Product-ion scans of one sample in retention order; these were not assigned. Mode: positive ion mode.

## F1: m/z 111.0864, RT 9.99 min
{87.997, 9} {97.004, 35} {111.086, 100}

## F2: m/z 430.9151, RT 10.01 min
{90.971, 40} {91.975, 3} {158.961, 27} {159.968, 2}
{184.886, 3} {226.042, 2} {226.951, 100} {227.955, 2}
{252.873, 3} {285.221, 3} {285.275, 2} {294.994, 3}
{297.255, 3} {309.073, 3} {311.296, 5} {313.225, 3}
{318.873, 3} {319.146, 2} {341.322, 2} {362.930, 2}
{371.185, 4} {429.321, 6}

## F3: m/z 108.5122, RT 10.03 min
{77.988, 3} {80.926, 4} {86.000, 14} {86.893, 4}
{86.998, 53} {87.998, 19} {90.939, 5} {94.939, 4}
{95.007, 7} {95.983, 4} {96.003, 100} {97.002, 39}
{98.007, 4} {98.033, 4} {103.943, 4} {105.010, 11}
{106.008, 28}

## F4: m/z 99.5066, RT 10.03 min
{74.930, 3} {78.991, 6} {86.996, 13} {87.998, 39}
{88.993, 7} {92.941, 4} {96.004, 14} {97.004, 100}
{98.001, 16}

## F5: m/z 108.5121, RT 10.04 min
{76.995, 3} {77.991, 9} {84.010, 2} {86.000, 16}
{86.997, 100} {87.999, 3} {95.005, 12} {96.003, 100}
{97.004, 27} {98.005, 12} {99.004, 3} {99.941, 2}
{104.010, 3} {104.031, 3} {105.010, 9} {106.010, 22}
{107.009, 7}

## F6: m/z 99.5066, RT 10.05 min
{77.990, 3} {78.993, 2} {86.997, 22} {87.998, 23}
{88.996, 8} {90.940, 3} {92.941, 2} {96.003, 25}
{97.003, 100} {98.001, 16}

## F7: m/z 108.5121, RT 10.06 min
{77.991, 4} {85.999, 19} {86.997, 100} {87.997, 4}
{95.005, 17} {96.003, 96} {97.005, 10} {98.005, 9}
{99.005, 3} {99.941, 2} {105.011, 8} {106.009, 7}
{107.008, 4}

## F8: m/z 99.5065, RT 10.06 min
{74.935, 3} {77.993, 4} {86.997, 79} {87.998, 28}
{88.017, 4} {88.078, 2} {88.114, 2} {88.996, 7}
{90.892, 2} {90.941, 8} {92.941, 5} {96.003, 64}
{97.004, 100} {98.002, 9}

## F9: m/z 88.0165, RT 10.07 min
{85.999, 100}

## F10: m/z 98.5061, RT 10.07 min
{74.930, 2} {77.991, 5} {86.000, 10} {86.997, 100}
{87.997, 5} {88.016, 3} {88.997, 4} {90.940, 3}
{95.005, 3} {95.981, 2} {96.004, 86} {97.003, 27}

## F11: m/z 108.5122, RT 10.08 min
{77.993, 5} {86.001, 12} {86.998, 94} {90.940, 3}
{95.007, 7} {96.003, 100} {97.003, 4} {98.011, 5}
{104.010, 2} {105.009, 12} {106.009, 3}

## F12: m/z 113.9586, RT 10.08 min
{74.933, 3} {89.997, 5} {90.941, 100} {92.942, 2}
{99.002, 14} {100.938, 17} {102.005, 3} {103.002, 2}
{108.011, 2} {108.952, 20} {108.999, 2} {113.959, 67}

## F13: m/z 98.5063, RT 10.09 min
{77.992, 5} {86.000, 6} {86.998, 81} {87.998, 4}
{90.940, 3} {95.006, 10} {96.003, 100} {97.005, 8}

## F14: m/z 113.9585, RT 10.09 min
{74.928, 2} {80.989, 2} {89.934, 3} {90.941, 100}
{90.992, 3} {92.947, 3} {99.000, 8} {99.999, 3}
{100.937, 24} {102.001, 3} {108.006, 7} {108.953, 25}
{111.009, 4} {113.958, 70}

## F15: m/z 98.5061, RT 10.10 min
{77.991, 4} {86.000, 6} {86.998, 99} {87.998, 2}
{90.944, 5} {95.006, 6} {96.003, 100} {97.004, 10}

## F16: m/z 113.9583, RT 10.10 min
{90.941, 100} {92.942, 2} {98.998, 3} {100.003, 2}
{100.937, 19} {102.004, 2} {108.007, 6} {108.953, 39}
{113.958, 80}

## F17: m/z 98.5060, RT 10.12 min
{77.992, 7} {86.000, 5} {86.998, 100} {87.999, 3}
{90.942, 3} {95.005, 8} {96.003, 97} {97.003, 4}

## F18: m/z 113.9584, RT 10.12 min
{90.941, 100} {91.942, 3} {100.937, 24} {108.952, 33}
{113.959, 92}

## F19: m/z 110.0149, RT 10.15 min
{77.992, 7} {86.000, 8} {86.997, 100} {90.942, 2}
{95.006, 4} {96.003, 87} {97.004, 4} {99.008, 12}
{99.942, 3} {105.009, 11} {110.014, 2}

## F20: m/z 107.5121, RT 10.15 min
{76.994, 38} {80.928, 14} {86.001, 100} {86.995, 22}
{88.906, 14} {88.936, 21} {89.956, 16} {95.006, 55}
{96.003, 97} {104.006, 13}

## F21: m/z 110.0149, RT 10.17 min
{77.992, 9} {86.000, 4} {86.997, 100} {90.941, 2}
{95.005, 5} {96.003, 90} {97.003, 3} {99.007, 11}
{99.941, 3} {105.009, 11} {106.010, 2} {110.016, 2}

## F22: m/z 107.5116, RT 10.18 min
{79.053, 7} {86.000, 78} {86.997, 53} {87.999, 14}
{88.923, 35} {89.002, 11} {90.941, 8} {94.991, 13}
{95.006, 100} {96.002, 17} {103.023, 13}

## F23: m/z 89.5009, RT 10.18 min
{81.930, 3} {86.000, 10} {86.997, 100}

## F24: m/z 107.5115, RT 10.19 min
{84.007, 9} {85.999, 67} {86.995, 52} {88.926, 7}
{88.946, 8} {89.934, 7} {90.942, 18} {91.941, 10}
{93.013, 18} {95.006, 100} {96.004, 40} {97.022, 12}
{104.012, 7}

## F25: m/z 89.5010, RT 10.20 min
{77.992, 3} {86.001, 9} {86.997, 100} {87.997, 4}

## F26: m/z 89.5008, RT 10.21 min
{77.991, 7} {85.998, 4} {86.997, 100}

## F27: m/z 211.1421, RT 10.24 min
{84.951, 5} {86.091, 6} {87.091, 7} {90.895, 3}
{91.050, 5} {98.054, 7} {109.022, 4} {112.071, 5}
{114.089, 10} {115.940, 5} {123.083, 4} {124.085, 5}
{126.945, 3} {143.991, 8} {147.948, 3} {149.936, 5}
{153.070, 7} {154.071, 12} {157.075, 5} {161.996, 4}
{164.914, 2} {167.823, 2} {182.999, 2} {184.114, 4}
{185.150, 3} {207.022, 4} {208.880, 4} {211.143, 100}

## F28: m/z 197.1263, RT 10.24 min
{83.041, 6} {83.920, 3} {100.070, 7} {103.943, 4}
{106.985, 4} {114.934, 5} {117.934, 7} {118.940, 14}
{120.950, 6} {125.111, 3} {129.943, 4} {135.942, 10}
{141.119, 6} {141.947, 4} {143.921, 5} {153.118, 5}
{154.072, 2} {154.963, 7} {155.972, 6} {157.971, 7}
{172.978, 5} {173.975, 10} {174.982, 3} {186.129, 2}
{186.975, 4} {197.123, 100}

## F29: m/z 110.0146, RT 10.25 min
{77.991, 7} {85.999, 4} {86.997, 100} {87.998, 3}
{95.005, 4} {96.003, 95} {97.004, 4} {99.007, 15}
{99.943, 2} {105.009, 14} {110.013, 3}

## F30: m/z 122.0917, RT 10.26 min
{79.048, 5} {88.016, 8} {89.932, 5} {90.933, 6}
{90.946, 6} {95.950, 7} {99.944, 18} {105.063, 100}
{106.068, 7} {108.951, 5} {113.958, 46} {114.959, 4}
{117.946, 5} {122.093, 26}

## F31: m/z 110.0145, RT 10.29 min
{77.990, 6} {85.999, 5} {86.997, 96} {87.996, 2}
{90.939, 2} {95.005, 4} {96.003, 100} {97.003, 4}
{98.007, 4} {99.007, 11} {105.009, 7} {110.013, 2}

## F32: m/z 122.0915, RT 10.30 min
{79.041, 5} {88.947, 3} {90.942, 5} {99.942, 10}
{100.945, 5} {104.005, 5} {105.063, 100} {106.073, 6}
{107.909, 2} {108.951, 5} {112.034, 6} {113.961, 7}
{114.958, 5} {115.946, 6} {119.016, 5} {122.093, 23}

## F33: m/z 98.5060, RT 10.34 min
{77.995, 7} {86.000, 10} {86.997, 100} {87.037, 5}
{87.066, 3} {90.942, 15} {95.007, 6} {96.003, 85}
{97.005, 7}

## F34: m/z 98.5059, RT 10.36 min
{77.991, 19} {86.000, 10} {86.998, 100} {87.996, 7}
{90.939, 10} {95.006, 8} {96.003, 45}

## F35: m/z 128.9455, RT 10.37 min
{88.961, 13} {105.021, 17} {106.986, 14} {107.945, 9}
{108.952, 12} {109.037, 18} {112.966, 15} {118.938, 26}
{119.010, 11} {128.945, 100}

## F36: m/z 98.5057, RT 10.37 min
{77.990, 8} {86.001, 19} {86.998, 88} {87.045, 9}
{90.943, 8} {95.005, 9} {96.003, 100} {97.001, 9}

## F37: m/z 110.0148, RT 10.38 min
{86.001, 5} {86.997, 100} {90.942, 5} {95.007, 7}
{96.004, 87} {97.005, 6} {99.942, 5} {105.009, 16}

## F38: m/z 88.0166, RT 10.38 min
{85.003, 100}

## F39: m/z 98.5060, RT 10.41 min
{85.951, 5} {85.997, 10} {86.086, 9} {86.997, 68}
{87.995, 10} {90.941, 9} {95.009, 14} {95.984, 16}
{96.001, 100} {97.001, 14}

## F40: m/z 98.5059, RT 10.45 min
{77.993, 9} {86.996, 100} {95.027, 10} {96.003, 70}

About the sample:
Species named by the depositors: Homo sapiens
Instrument: maXis
Run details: method: C18 reverse phase, positive ESI, maXis Impact HD; extract: SPE, 100% methanol elution; setting: aerobic; strain: Staphylococcus epidermidis NIHLM070; material: culture supernatant; medium: tryptic soy broth
Data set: HMP cultures full set
MassIVE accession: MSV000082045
